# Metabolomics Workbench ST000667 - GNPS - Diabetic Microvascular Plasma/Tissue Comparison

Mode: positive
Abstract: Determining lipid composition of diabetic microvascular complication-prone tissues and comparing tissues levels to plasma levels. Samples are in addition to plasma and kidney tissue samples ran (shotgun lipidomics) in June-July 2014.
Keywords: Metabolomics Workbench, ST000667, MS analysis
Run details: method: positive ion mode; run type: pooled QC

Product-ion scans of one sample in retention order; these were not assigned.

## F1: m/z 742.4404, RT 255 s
742.438   1.00
219.177   0.26
619.396   0.17
524.296   0.10
306.118   0.08
656.163   0.08
682.209   0.06
503.104   0.05
306.101   0.04
263.096   0.04
220.094   0.03
253.085   0.02
706.436   0.02
524.259   0.02

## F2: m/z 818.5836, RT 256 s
818.587   1.00
800.584   0.17
184.073   0.12
759.458   0.03
635.468   0.02
772.545   0.01
430.387   0.01
656.196   0.01
760.442   0.01
800.496   0.01
389.085   0.01
355.074   0.01
195.038   0.01
125.001   0.01

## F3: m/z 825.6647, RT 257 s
541.393   1.00
825.675   0.68
807.569   0.45
808.647   0.31
184.071   0.09
233.175   0.07
175.132   0.07
117.090   0.04
291.213   0.04
349.254   0.03
765.409   0.03

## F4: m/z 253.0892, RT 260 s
195.037   1.00
116.969   0.72
59.063   0.42
253.089   0.10
134.979   0.07
88.939   0.03
152.990   0.03
114.953   0.03

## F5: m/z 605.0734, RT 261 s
411.047   1.00
217.017   0.83
605.078   0.15
217.107   0.04
442.002   0.03
544.942   0.03
440.951   0.02

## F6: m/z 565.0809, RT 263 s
371.055   1.00
195.036   0.23
329.007   0.13
565.089   0.10
310.997   0.08
268.951   0.05
353.043   0.03
116.968   0.03

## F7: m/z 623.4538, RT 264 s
371.054   1.00
606.317   0.68
400.152   0.64
59.063   0.55
590.135   0.47
195.038   0.29
429.231   0.27
429.315   0.21
429.113   0.18
565.357   0.17
459.276   0.16
550.212   0.14
545.300   0.14
310.999   0.13

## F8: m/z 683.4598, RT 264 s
666.351   1.00
683.466   0.83
642.276   0.29
532.271   0.17
195.036   0.14
237.162   0.14
133.066   0.13
119.086   0.13
412.183   0.12
59.063   0.10
621.410   0.09
531.266   0.09
442.204   0.09
623.430   0.09

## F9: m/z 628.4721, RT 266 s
628.481   1.00
371.103   0.50
355.071   0.43
611.425   0.21
177.092   0.20
281.050   0.18
445.115   0.13
611.455   0.12
429.089   0.11
297.087   0.09
593.162   0.09
611.157   0.08
223.058   0.08
266.997   0.08

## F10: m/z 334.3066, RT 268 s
334.310   1.00
232.988   0.17
225.059   0.02
222.161   0.02
299.247   0.01

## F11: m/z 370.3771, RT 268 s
59.063   1.00
370.380   0.26
312.332   0.08
353.318   0.04
353.347   0.04
317.265   0.04
191.176   0.03
335.320   0.03
312.319   0.03
143.118   0.03
97.101   0.02

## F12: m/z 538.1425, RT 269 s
223.064   1.00
281.051   0.79
521.118   0.37
299.062   0.34
207.032   0.32
538.145   0.26
225.044   0.18
297.083   0.13
503.107   0.08
209.014   0.05
415.036   0.04
265.022   0.02
341.017   0.02

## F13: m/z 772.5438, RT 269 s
772.543   1.00
184.072   0.13
661.030   0.11
197.082   0.08
661.052   0.06
599.041   0.05
754.522   0.05
653.407   0.04
417.194   0.04
677.104   0.04
135.060   0.03
137.049   0.03
525.017   0.03
755.154   0.02

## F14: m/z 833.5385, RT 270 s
833.544   1.00
757.559   0.25
219.173   0.24
704.393   0.21
775.588   0.18
757.525   0.10
660.000   0.10
775.572   0.07
542.277   0.07
686.370   0.07
760.438   0.06
163.111   0.05
816.506   0.05
742.438   0.05

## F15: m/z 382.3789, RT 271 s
382.376   1.00
59.063   0.81
347.220   0.15
324.340   0.10
322.082   0.10
365.247   0.08
365.283   0.08
365.338   0.08
364.288   0.08
324.322   0.08
149.023   0.07
321.977   0.06
163.150   0.05
298.935   0.04

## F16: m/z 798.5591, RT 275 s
780.550   1.00
798.557   0.58
184.073   0.20
360.320   0.02

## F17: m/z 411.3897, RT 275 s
217.018   1.00
338.342   0.44
411.384   0.30
109.103   0.11
321.317   0.09
74.060   0.05
355.207   0.04
393.380   0.03
217.106   0.03
303.309   0.03
394.226   0.02
127.111   0.02
149.020   0.02
97.103   0.02

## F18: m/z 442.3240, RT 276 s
360.327   1.00
104.992   0.29
442.328   0.25
407.255   0.07
151.111   0.03

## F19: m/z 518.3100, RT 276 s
360.323   1.00
518.311   0.79
180.977   0.20
458.290   0.19
324.353   0.07
341.019   0.05
195.036   0.03
485.110   0.03
181.000   0.02

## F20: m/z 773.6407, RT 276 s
436.309   1.00
773.643   0.60
376.289   0.09
184.073   0.07
454.319   0.04
394.293   0.03
419.315   0.02
435.351   0.02

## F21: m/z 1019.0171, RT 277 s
344.349   1.00
681.681   0.82
1019.011   0.21
343.351   0.04
681.373   0.03
680.367   0.02

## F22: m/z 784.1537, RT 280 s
611.037   1.00
784.158   0.35
460.952   0.25
522.966   0.18
135.063   0.09
689.083   0.08
673.052   0.05
765.560   0.02
749.118   0.02

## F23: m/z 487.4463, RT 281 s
487.447   1.00
59.064   0.89
427.252   0.27
427.014   0.23
469.348   0.09
339.027   0.03
431.342   0.02
173.147   0.02
329.241   0.02
323.002   0.02
323.246   0.02

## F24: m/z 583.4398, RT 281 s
195.036   1.00
371.053   0.83
389.065   0.51
565.080   0.22
414.333   0.20
116.969   0.13
566.411   0.11
432.341   0.11
59.063   0.10
413.329   0.08
431.350   0.05
566.383   0.05
548.406   0.04
329.003   0.04

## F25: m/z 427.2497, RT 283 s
427.251   1.00
179.001   0.24
164.984   0.11
247.065   0.11
194.994   0.09
180.979   0.07
263.058   0.05
261.079   0.05
196.975   0.03
210.991   0.02
262.980   0.02
192.974   0.02
217.028   0.02
344.988   0.02

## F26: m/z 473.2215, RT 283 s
417.158   1.00
473.221   0.41
361.096   0.20
147.021   0.18
305.033   0.09
229.002   0.08
165.031   0.08
210.991   0.05
147.117   0.05
159.020   0.03
117.010   0.02
335.177   0.02
387.147   0.02

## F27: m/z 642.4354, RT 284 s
625.320   1.00
625.406   0.31
642.432   0.19
513.193   0.12
505.355   0.11
569.255   0.11
512.191   0.10
624.321   0.08
385.295   0.07
568.255   0.07
119.086   0.06
456.130   0.05
487.344   0.04
511.188   0.04

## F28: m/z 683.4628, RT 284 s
623.313   1.00
624.434   0.32
622.309   0.23
500.440   0.21
511.189   0.19
567.248   0.16
510.190   0.13
566.250   0.06
455.127   0.05
336.180   0.05
59.063   0.05
509.177   0.05
621.307   0.04
454.125   0.04

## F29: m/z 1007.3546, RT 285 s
1007.350   1.00
895.227   0.41
951.288   0.22
479.078   0.04
643.283   0.01
1004.106   0.01
901.261   0.01

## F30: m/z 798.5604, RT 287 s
780.553   1.00
798.558   0.70
184.074   0.28

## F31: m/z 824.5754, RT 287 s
806.568   1.00
824.576   0.78
184.074   0.23
704.301   0.05
722.314   0.04
621.311   0.03

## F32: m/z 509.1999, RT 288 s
223.052   1.00
453.122   0.88
397.061   0.29
279.113   0.19
241.062   0.10
297.125   0.09
205.041   0.09
141.071   0.04
159.080   0.04
239.049   0.03
143.085   0.03
175.014   0.03
147.022   0.02
57.072   0.02

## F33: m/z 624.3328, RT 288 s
568.256   1.00
512.192   0.96
511.190   0.78
567.251   0.33
455.126   0.30
510.186   0.24
456.131   0.23
280.119   0.22
224.058   0.19
223.051   0.16
337.186   0.13
336.183   0.11
225.060   0.10
454.127   0.09

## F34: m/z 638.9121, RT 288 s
621.308   1.00
509.184   0.86
565.246   0.62
622.316   0.45
453.122   0.33
335.178   0.26
279.115   0.22
223.052   0.19
271.207   0.18
510.187   0.13
566.251   0.11
397.061   0.09
215.144   0.08
433.154   0.05

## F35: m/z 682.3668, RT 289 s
622.313   1.00
510.188   0.21
566.250   0.20
682.369   0.19
621.307   0.16
509.185   0.10
565.247   0.05
454.127   0.04
336.182   0.03
335.177   0.03
279.115   0.03
453.123   0.03
223.052   0.02

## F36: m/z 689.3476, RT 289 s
689.346   1.00
69.047   0.13
629.322   0.13
647.328   0.06
621.308   0.05
628.325   0.01
356.069   0.01
611.754   0.01
629.296   0.01
628.289   0.01
621.283   0.01

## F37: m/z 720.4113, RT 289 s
720.413   1.00
184.073   0.13
621.306   0.12
100.113   0.08
718.095   0.03
453.109   0.02
185.074   0.01
660.250   0.01
702.570   0.01
565.247   0.01
698.264   0.01
124.998   0.01
326.091   0.01
678.277   0.01

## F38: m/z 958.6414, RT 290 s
621.309   1.00
958.643   0.91
338.341   0.82
565.248   0.09
509.185   0.08
335.176   0.02

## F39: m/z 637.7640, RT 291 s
621.309   1.00
509.184   0.35
565.247   0.26
453.123   0.10
335.177   0.06
223.052   0.06
279.115   0.06
271.206   0.04
397.060   0.02

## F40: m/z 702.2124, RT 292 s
355.070   1.00
371.101   1.00
429.088   0.80
445.119   0.71
702.210   0.66
341.018   0.45
281.051   0.31
223.064   0.29
667.174   0.24
297.083   0.20
266.999   0.18
359.028   0.08
519.135   0.08
299.062   0.06

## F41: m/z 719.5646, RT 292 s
719.566   1.00
184.073   0.46
465.344   0.23
701.554   0.07
447.331   0.02

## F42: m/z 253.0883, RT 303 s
195.035   1.00
116.968   0.71
59.063   0.37
253.090   0.11
134.979   0.06
114.953   0.04
152.988   0.03
88.938   0.03

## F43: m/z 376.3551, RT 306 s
376.352   1.00
316.000   0.16
314.993   0.11
315.987   0.06
341.263   0.06
182.191   0.06
359.320   0.05
359.279   0.04
341.305   0.04
273.975   0.03
165.133   0.02
267.272   0.02
256.969   0.02
333.993   0.02

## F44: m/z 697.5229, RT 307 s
697.522   1.00
638.449   0.42
514.458   0.26
146.981   0.01
474.467   0.01
695.280   0.01

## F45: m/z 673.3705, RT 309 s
673.366   1.00
223.056   0.17
656.445   0.16
578.086   0.12
479.373   0.08
253.092   0.08
276.992   0.04

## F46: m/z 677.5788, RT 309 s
184.074   1.00
185.076   0.34
186.078   0.16
617.182   0.06
659.532   0.04
125.000   0.03
675.374   0.03

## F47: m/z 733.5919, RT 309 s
675.541   1.00
184.074   0.30
733.589   0.12

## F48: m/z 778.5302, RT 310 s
778.532   1.00
616.174   0.13
184.073   0.12
697.524   0.11
716.482   0.07
638.450   0.02
747.496   0.02
747.538   0.02
515.479   0.01
514.453   0.01
698.530   0.01
697.490   0.01
355.069   0.01
104.109   0.01

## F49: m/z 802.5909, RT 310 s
784.582   1.00
802.590   0.80
184.073   0.24

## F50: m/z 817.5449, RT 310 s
817.543   1.00
688.392   0.47
744.456   0.26
219.175   0.25
800.517   0.17
632.330   0.15
470.228   0.14
526.290   0.09
179.108   0.08
582.356   0.07
163.111   0.06
576.266   0.06
364.188   0.05
503.294   0.04

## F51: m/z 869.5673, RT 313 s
675.542   1.00
869.575   0.74
184.074   0.21
811.207   0.07
617.178   0.05
675.437   0.04
811.601   0.04
481.403   0.04
793.611   0.04
793.586   0.03
675.402   0.02
749.476   0.02

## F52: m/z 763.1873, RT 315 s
732.021   1.00
723.534   0.28
704.568   0.25
702.490   0.17
664.465   0.16
184.073   0.15
540.475   0.12
473.281   0.09
665.467   0.08
724.537   0.07
733.034   0.07
472.780   0.06
724.566   0.06
732.530   0.05

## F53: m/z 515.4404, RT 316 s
59.064   1.00
457.105   0.77
515.446   0.62
463.254   0.35
334.979   0.30
321.242   0.24
454.968   0.21
237.081   0.20
455.019   0.14
262.149   0.05

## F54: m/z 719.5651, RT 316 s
719.565   1.00
219.174   0.41
702.445   0.39
184.073   0.36
496.279   0.05
646.380   0.03
525.390   0.02
683.544   0.01
125.002   0.01

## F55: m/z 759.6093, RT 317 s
701.557   1.00
184.074   0.30
759.612   0.14

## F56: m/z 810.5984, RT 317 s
616.173   1.00
810.598   0.62
792.585   0.44
184.075   0.16
752.519   0.12
557.164   0.03
725.548   0.03
723.549   0.02

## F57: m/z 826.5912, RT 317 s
808.583   1.00
826.591   0.60
184.073   0.18
549.487   0.04

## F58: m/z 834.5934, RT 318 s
834.589   1.00
816.583   0.44
492.477   0.28
776.562   0.24
776.518   0.10
184.073   0.09
236.237   0.07
723.548   0.06
474.469   0.06
803.527   0.04
817.501   0.03
775.509   0.03
651.506   0.03
264.270   0.02

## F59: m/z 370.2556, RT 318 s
370.259   1.00
162.947   0.32
361.253   0.22
262.257   0.11
180.954   0.09
240.034   0.09
118.920   0.09
239.142   0.07
262.242   0.06
222.020   0.06
355.256   0.05
353.348   0.04
136.932   0.03
275.133   0.02

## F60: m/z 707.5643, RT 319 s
707.565   1.00
648.493   0.27
524.503   0.15
494.489   0.03
500.483   0.02
518.484   0.01
646.408   0.01
184.072   0.01

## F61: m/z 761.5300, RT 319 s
703.562   1.00
184.073   0.26
702.560   0.20
761.529   0.17
723.539   0.09
185.077   0.06
731.522   0.04
186.078   0.03
664.467   0.02
540.474   0.02

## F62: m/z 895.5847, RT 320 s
701.556   1.00
895.584   0.18
184.073   0.17

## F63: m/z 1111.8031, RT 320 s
723.537   1.00
1111.810   0.84
917.582   0.22
664.460   0.14
1081.785   0.11
1031.570   0.07
725.538   0.05
1080.609   0.05
1076.516   0.05
1050.503   0.05
724.559   0.05
1094.540   0.04
1051.489   0.04
491.404   0.04

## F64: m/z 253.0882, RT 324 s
195.037   1.00
116.968   0.79
59.063   0.37
253.091   0.10
134.979   0.05
88.938   0.04
152.988   0.03
114.952   0.02

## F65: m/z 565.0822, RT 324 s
371.054   1.00
195.038   0.20
329.007   0.14
565.081   0.10
311.001   0.10
116.969   0.03

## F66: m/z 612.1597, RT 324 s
355.070   1.00
281.052   0.91
297.083   0.61
612.164   0.61
299.062   0.30
223.065   0.29
595.135   0.24
373.080   0.12
207.033   0.11
267.000   0.07
371.102   0.05
225.045   0.05
285.010   0.02

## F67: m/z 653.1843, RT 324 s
585.185   1.00
59.063   0.49
119.087   0.05

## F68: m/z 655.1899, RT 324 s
587.187   1.00
59.063   0.79
655.181   0.77
602.910   0.20
119.085   0.03

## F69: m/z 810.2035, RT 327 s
810.202   1.00
616.177   1.00
792.591   0.06
184.074   0.04
614.199   0.02

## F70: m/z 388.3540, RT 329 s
388.352   1.00
371.315   0.23
371.226   0.17
129.053   0.11
259.186   0.06
147.062   0.05
101.064   0.05
259.192   0.04
241.175   0.03
165.015   0.03
133.090   0.02
175.974   0.02
89.058   0.01
328.088   0.01

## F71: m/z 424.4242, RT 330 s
59.063   1.00
364.256   0.84
424.429   0.38
418.204   0.18
355.253   0.18
364.760   0.16
239.150   0.15
373.263   0.13
407.334   0.13
162.948   0.10
250.257   0.08
394.279   0.05
250.246   0.03
412.048   0.03

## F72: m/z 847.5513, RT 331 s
847.556   1.00
787.523   0.48
552.337   0.18
219.172   0.12
195.037   0.09
770.490   0.06
830.531   0.06
770.514   0.04
606.270   0.04
718.407   0.03
830.497   0.03
788.535   0.03
785.466   0.03
612.355   0.02

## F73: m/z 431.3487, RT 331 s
237.083   1.00
195.037   0.76
116.967   0.19
166.094   0.18
167.069   0.15
167.094   0.12
237.107   0.11
165.090   0.10
134.977   0.09
177.092   0.08
151.075   0.07
163.112   0.07
137.060   0.06
207.105   0.06

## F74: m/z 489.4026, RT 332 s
489.407   1.00
237.080   0.16
59.062   0.14
195.034   0.10
295.140   0.07
431.103   0.07
429.080   0.04
59.077   0.02
253.079   0.01

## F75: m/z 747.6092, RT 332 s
689.557   1.00
747.599   0.50
184.073   0.34

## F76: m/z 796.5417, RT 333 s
796.539   1.00
736.545   0.11
737.464   0.11
613.475   0.07
623.035   0.03
591.501   0.02
184.072   0.02
534.965   0.02
737.523   0.01
685.047   0.01
595.472   0.01
623.061   0.01
738.549   0.01
711.572   0.01

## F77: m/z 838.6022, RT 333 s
780.552   1.00
838.601   0.21
184.073   0.11
820.605   0.03
753.519   0.03

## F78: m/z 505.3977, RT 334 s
505.401   1.00
59.063   0.72
281.045   0.05
264.259   0.04
324.991   0.02
117.073   0.01

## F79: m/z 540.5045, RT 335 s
540.507   1.00
505.448   0.26
59.062   0.23
327.197   0.18
464.448   0.11
523.393   0.09
327.215   0.07
177.108   0.05
133.090   0.04
211.103   0.04
133.080   0.01

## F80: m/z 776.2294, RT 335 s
371.101   1.00
355.070   0.87
776.228   0.76
445.119   0.63
429.088   0.60
503.107   0.43
281.051   0.42
741.192   0.40
341.018   0.35
297.082   0.20
223.064   0.19
519.137   0.16
266.999   0.14
299.062   0.10

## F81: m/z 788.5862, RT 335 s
730.536   1.00
788.586   0.19
184.073   0.14

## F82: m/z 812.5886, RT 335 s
754.535   1.00
812.587   0.26
184.073   0.15
794.603   0.05
752.525   0.03
618.176   0.02

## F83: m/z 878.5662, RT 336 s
601.515   1.00
878.566   0.54
861.551   0.13
184.073   0.04

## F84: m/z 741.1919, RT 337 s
741.185   1.00
281.051   0.74
503.103   0.66
341.018   0.40
429.090   0.40
682.475   0.29
299.061   0.22
730.529   0.18
558.492   0.17
415.046   0.13
326.963   0.11
184.072   0.11
355.064   0.10
359.028   0.10

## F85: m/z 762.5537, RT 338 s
762.557   1.00
184.074   0.15
621.484   0.14
760.099   0.01
337.275   0.01
745.457   0.01
704.574   0.01
576.521   0.01
355.067   0.01

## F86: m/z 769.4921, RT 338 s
184.074   1.00
769.492   0.95
710.402   0.23
185.077   0.13
710.454   0.12
710.510   0.12
755.558   0.06
736.572   0.06
709.411   0.06
683.280   0.06
663.224   0.06
508.313   0.05
767.067   0.05
751.569   0.05

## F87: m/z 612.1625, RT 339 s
612.159   1.00
355.068   0.83
281.051   0.61
297.082   0.33
223.062   0.27
595.136   0.26
371.103   0.22
299.061   0.21
266.999   0.10
373.080   0.09
207.032   0.08
225.043   0.06
505.083   0.04
400.990   0.04

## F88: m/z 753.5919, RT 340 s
753.585   1.00
184.073   0.36
694.444   0.17
570.456   0.11
548.477   0.03
569.455   0.03
693.444   0.02
749.546   0.01
750.546   0.01
727.579   0.01
146.982   0.01
736.455   0.01
574.526   0.01
735.568   0.01

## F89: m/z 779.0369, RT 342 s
595.467   1.00
719.460   0.99
573.484   0.27
146.981   0.12
596.473   0.10
720.462   0.10
779.036   0.08
373.099   0.04
465.237   0.04
431.088   0.04
184.074   0.03
757.557   0.03
357.069   0.03

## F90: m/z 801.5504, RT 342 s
219.174   1.00
801.547   0.60
784.522   0.33
728.459   0.06
203.143   0.05

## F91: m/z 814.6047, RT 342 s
756.551   1.00
814.604   0.17
184.074   0.13
